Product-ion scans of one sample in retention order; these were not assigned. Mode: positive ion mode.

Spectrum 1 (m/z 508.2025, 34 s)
120.081 | 999; 166.087 | 736; 121.084 | 113; 167.089 | 110; 149.060 | 85; 131.050 | 70; 110.073 | 36; 231.122 | 34; 103.054 | 33

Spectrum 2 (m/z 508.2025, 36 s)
120.081 | 999; 166.086 | 901; 121.085 | 170; 163.060 | 107; 107.051 | 90; 167.092 | 83; 365.106 | 79; 279.040 | 64; 149.060 | 57; 110.072 | 54

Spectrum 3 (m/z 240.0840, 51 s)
181.072 | 999; 138.067 | 281; 108.059 | 216; 182.077 | 207; 135.067 | 151; 140.989 | 114; 137.081 | 105; 91.058 | 104; 133.960 | 101; 123.060 | 99

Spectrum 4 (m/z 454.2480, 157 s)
136.076 | 999; 129.103 | 699; 84.082 | 316; 173.129 | 228; 91.053 | 171; 192.103 | 152; 230.148 | 145; 189.085 | 135; 119.049 | 133; 185.130 | 128

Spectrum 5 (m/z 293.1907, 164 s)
202.107 | 999; 102.091 | 524; 145.050 | 446; 123.117 | 264; 101.022 | 131; 203.112 | 112; 128.107 | 69; 81.071 | 67; 85.067 | 65; 193.136 | 51

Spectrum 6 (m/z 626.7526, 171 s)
624.036 | 999; 310.174 | 337; 625.031 | 307; 287.114 | 270; 292.168 | 259; 147.110 | 242; 356.102 | 219; 479.007 | 219; 477.983 | 215; 623.036 | 215

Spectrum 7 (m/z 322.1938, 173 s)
260.114 | 999; 102.091 | 813; 203.054 | 707; 123.117 | 632; 99.043 | 526; 145.049 | 407; 261.114 | 336; 202.109 | 334; 302.194 | 219; 128.106 | 214

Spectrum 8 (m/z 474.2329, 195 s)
260.112 | 999; 203.055 | 507; 123.117 | 356; 156.076 | 310; 261.116 | 199; 353.086 | 178; 286.131 | 175; 216.123 | 161; 92.049 | 138; 252.086 | 135

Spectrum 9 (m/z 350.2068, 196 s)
202.108 | 999; 145.050 | 549; 123.116 | 325; 216.120 | 298; 159.066 | 293; 217.129 | 214; 99.043 | 212; 324.223 | 185; 115.043 | 175; 242.134 | 157

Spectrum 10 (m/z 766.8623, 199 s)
183.151 | 999; 512.291 | 761; 349.193 | 500; 340.188 | 453; 102.054 | 365; 175.118 | 365; 158.093 | 351; 217.085 | 326; 694.299 | 319; 678.362 | 312

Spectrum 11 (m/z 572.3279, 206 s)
183.149 | 999; 211.143 | 454; 282.181 | 316; 334.191 | 270; 252.112 | 240; 308.681 | 228; 212.153 | 210; 313.161 | 192; 214.153 | 188; 205.118 | 186

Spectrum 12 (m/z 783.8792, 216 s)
136.075 | 999; 214.153 | 573; 197.130 | 545; 243.109 | 534; 242.151 | 478; 84.044 | 458; 131.116 | 441; 526.294 | 397; 502.223 | 369; 710.882 | 365

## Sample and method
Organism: Homo sapiens
Mass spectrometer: maXis
Study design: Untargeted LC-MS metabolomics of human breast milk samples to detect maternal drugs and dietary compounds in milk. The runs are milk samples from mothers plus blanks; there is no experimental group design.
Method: RPLC positive mode, maXis impact HD
Material: breast milk
Title: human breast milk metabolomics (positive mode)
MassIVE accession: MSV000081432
